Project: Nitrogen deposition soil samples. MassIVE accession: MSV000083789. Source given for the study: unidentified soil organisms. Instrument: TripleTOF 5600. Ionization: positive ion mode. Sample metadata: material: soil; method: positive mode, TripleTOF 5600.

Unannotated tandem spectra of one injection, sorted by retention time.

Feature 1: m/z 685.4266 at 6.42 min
133.103 5
167.117 6
280.201 7
293.181 15
294.180 15
308.201 38
342.028 32
353.270 16
390.229 8
390.303 34
407.260 74
421.285 26
429.088 18
520.333 39
520.345 74
520.383 39
632.372 49
639.400 33
667.404 61
667.428 100

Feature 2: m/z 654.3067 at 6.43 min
57.036 4
105.069 2
107.050 14
121.061 1
133.065 3
145.062 7
159.081 5
161.064 4
163.076 28
189.084 2
207.100 4
316.218 5
323.219 2
469.196 4
619.260 2
637.303 4
654.316 100

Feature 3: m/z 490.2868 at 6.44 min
93.072 5
116.968 27
119.088 22
133.102 12
195.041 60
490.294 100

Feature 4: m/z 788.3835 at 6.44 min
83.050 6
177.057 4
181.080 9
191.070 46
209.081 53
209.102 19
251.091 100
411.140 13
487.168 29
703.336 9

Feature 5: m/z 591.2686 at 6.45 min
55.058 8
67.054 4
81.069 4
83.051 50
101.059 11
149.133 16
161.129 13
163.154 7
209.076 30
227.089 96
243.210 33
245.096 20
261.225 57
278.247 100
315.153 14
327.137 17
397.180 16
453.172 22
489.212 29
499.139 6
574.271 6

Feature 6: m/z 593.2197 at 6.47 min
81.031 6
83.049 16
83.057 7
87.047 6
97.030 8
209.078 7
227.091 19
245.150 10
249.042 10
267.002 8
281.066 14
291.025 6
336.092 9
413.109 10
413.119 17
413.328 7
425.100 10
493.164 15
499.171 6
575.325 4
575.386 12
593.212 100

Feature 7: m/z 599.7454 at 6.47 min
55.056 10
83.050 100
97.028 15
101.060 22
139.007 10
194.996 10
209.083 13
227.092 46
309.130 14
327.147 42
328.155 8
349.127 11
399.114 12
411.126 16
425.100 10
425.117 25
426.122 9
499.161 14
499.665 31
500.167 11
511.180 11
529.188 15

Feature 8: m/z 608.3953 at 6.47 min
55.057 13
83.050 71
101.064 17
205.163 12
227.090 48
228.099 13
243.222 16
257.034 18
261.217 39
278.246 100
283.010 41
294.239 16
295.252 16
309.141 13
327.145 58
443.065 16
443.088 73
499.658 17
503.088 13
503.124 25
515.109 13
585.150 14

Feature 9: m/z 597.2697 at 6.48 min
55.057 9
81.035 4
83.050 100
97.029 7
101.060 18
109.030 6
127.039 9
209.081 21
227.091 89
228.096 7
245.102 59
246.104 4
309.133 16
327.145 77
328.146 9
453.180 8
471.187 12
472.185 4
489.195 37
490.197 5
507.208 9
571.243 7

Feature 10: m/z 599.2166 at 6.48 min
83.050 39
97.028 9
101.061 9
139.006 6
227.092 17
228.100 6
235.027 9
277.039 8
281.071 13
287.121 9
327.141 19
336.093 13
365.094 10
379.065 7
399.111 18
425.110 37
426.110 7
436.159 6
499.164 36
499.662 8
507.165 7
599.216 100

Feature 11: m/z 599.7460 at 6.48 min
55.057 11
83.050 100
97.029 15
101.059 13
209.080 15
227.089 55
228.096 10
249.041 17
283.041 13
309.136 19
327.144 50
365.088 12
399.114 18
411.127 30
425.117 26
436.655 10
437.141 13
484.182 10
499.172 17
499.666 40
500.166 15
529.192 23

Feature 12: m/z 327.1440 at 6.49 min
55.059 18
67.055 4
77.038 5
81.070 8
83.050 72
83.085 2
91.056 6
97.028 18
98.985 100
101.058 3
111.045 13
112.045 3
123.079 9
151.103 7
181.119 11
215.024 23
227.091 16
251.047 17
291.198 14
292.192 27
310.199 5

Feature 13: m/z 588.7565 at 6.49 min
55.058 12
69.037 6
81.037 7
83.050 100
97.029 6
101.061 16
127.038 11
145.048 4
183.098 4
209.083 21
227.093 85
228.094 4
245.103 41
294.238 6
309.136 19
327.148 47
328.153 5
335.112 4
471.184 13
489.192 16
490.195 5
507.207 3

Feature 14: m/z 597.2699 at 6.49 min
55.056 9
81.035 3
83.050 100
97.028 8
101.060 17
109.028 4
127.039 11
209.081 18
227.092 84
228.095 7
245.103 57
263.113 4
309.135 10
327.144 75
328.149 7
353.117 5
435.166 3
453.175 11
471.186 17
489.198 35
507.199 4
571.236 4

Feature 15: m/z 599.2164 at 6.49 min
83.051 39
97.031 8
101.061 6
139.009 7
194.998 5
227.092 27
235.031 6
249.044 5
269.036 5
281.070 11
309.063 6
309.138 6
327.148 10
336.093 6
365.095 7
399.113 22
411.126 6
425.108 25
436.147 9
499.165 34
499.662 9
599.216 100

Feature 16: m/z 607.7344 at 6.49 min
55.057 31
83.050 100
97.026 13
97.035 8
101.061 17
127.040 9
139.008 9
197.013 18
227.093 75
283.018 49
295.249 14
309.142 14
327.142 17
327.157 40
361.037 15
415.091 21
442.097 11
443.079 44
443.106 28
499.166 12
599.227 64
599.713 45

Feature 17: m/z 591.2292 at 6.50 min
81.031 11
83.050 100
97.030 18
101.060 14
209.078 16
225.066 12
227.091 52
237.102 23
261.224 13
267.077 11
296.253 28
315.149 15
327.147 30
349.114 35
369.105 11
381.137 12
409.128 98
409.155 31
410.144 32
441.156 26
491.182 9
574.282 15

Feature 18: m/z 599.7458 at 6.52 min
55.056 11
83.050 100
97.029 14
101.060 17
127.039 9
194.997 12
227.092 62
249.043 9
281.071 10
309.137 9
327.144 49
336.098 9
349.121 19
365.090 11
399.113 18
411.123 21
425.109 24
426.115 13
499.666 38
500.170 10
511.175 16
529.191 19

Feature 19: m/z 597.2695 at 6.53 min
55.057 13
81.033 5
83.050 100
97.029 8
101.060 18
127.041 7
209.080 24
227.091 81
228.096 7
245.101 56
246.105 5
309.134 13
327.144 79
328.150 12
353.123 9
409.178 7
453.171 9
471.185 17
472.215 5
489.196 40
490.197 9
507.213 17

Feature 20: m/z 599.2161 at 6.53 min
83.050 49
101.060 8
213.044 8
227.093 19
235.028 17
249.040 8
309.069 8
321.096 7
327.116 11
327.140 13
328.146 7
336.084 7
336.102 11
349.125 11
365.098 7
399.112 36
411.121 9
425.118 36
436.147 8
499.165 39
499.667 8
599.218 100

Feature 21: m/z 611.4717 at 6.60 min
185.158 7
245.222 11
253.227 12
266.993 3
269.154 6
280.271 30
300.170 16
302.308 6
316.230 100
318.230 27
318.254 19
498.303 4

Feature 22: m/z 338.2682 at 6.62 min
43.060 9
55.018 7
55.057 14
60.083 6
79.058 26
81.070 20
91.056 20
93.070 10
95.049 12
95.090 10
99.085 25
135.120 16
141.092 9
151.109 15
161.143 22
163.113 6
205.158 7
275.237 29
293.244 30
303.234 30
320.246 9
321.240 100

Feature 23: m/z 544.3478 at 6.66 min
86.099 33
120.081 21
125.070 7
143.113 14
154.154 11
171.116 8
199.174 13
233.153 14
267.241 10
273.163 5
284.193 57
295.246 5
318.175 55
323.125 16
329.219 43
386.244 17
403.281 33
431.260 71
442.296 12
516.351 87
544.344 100

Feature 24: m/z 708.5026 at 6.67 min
232.171 22
256.165 16
316.218 9
355.234 28
364.263 38
408.331 10
425.333 10
510.365 100
595.444 48
609.430 12
680.510 77

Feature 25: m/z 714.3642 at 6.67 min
107.052 18
119.053 19
135.078 13
145.063 14
163.077 29
189.097 18
267.104 5
714.355 100

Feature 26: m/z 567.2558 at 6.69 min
67.059 9
103.056 16
105.066 9
111.117 4
131.048 100
147.040 19
161.061 32
163.076 35
179.071 9
185.058 21
253.209 20
263.239 11
264.232 5
270.243 7
280.257 26
281.269 14
291.098 14
295.142 15
323.127 9
465.195 21
549.259 10
549.333 7

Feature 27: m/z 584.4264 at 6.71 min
80.051 2
275.203 4
279.236 13
280.286 6
296.261 12
298.251 8
316.228 100
316.254 6
584.432 37

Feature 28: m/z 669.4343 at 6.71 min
133.102 5
183.144 6
297.262 15
372.221 9
542.322 31
570.360 11
669.439 100

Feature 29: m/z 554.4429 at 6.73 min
69.032 2
80.047 3
81.071 4
95.084 7
109.101 4
131.088 6
133.064 5
133.103 4
135.117 1
137.135 1
149.127 1
151.110 4
215.178 15
233.188 14
251.200 86
269.209 100
286.235 4
309.151 8
318.228 6

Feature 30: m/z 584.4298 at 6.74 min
105.068 1
181.121 2
269.216 4
279.235 6
280.250 23
281.257 4
297.243 12
298.241 1
316.224 100
580.359 2
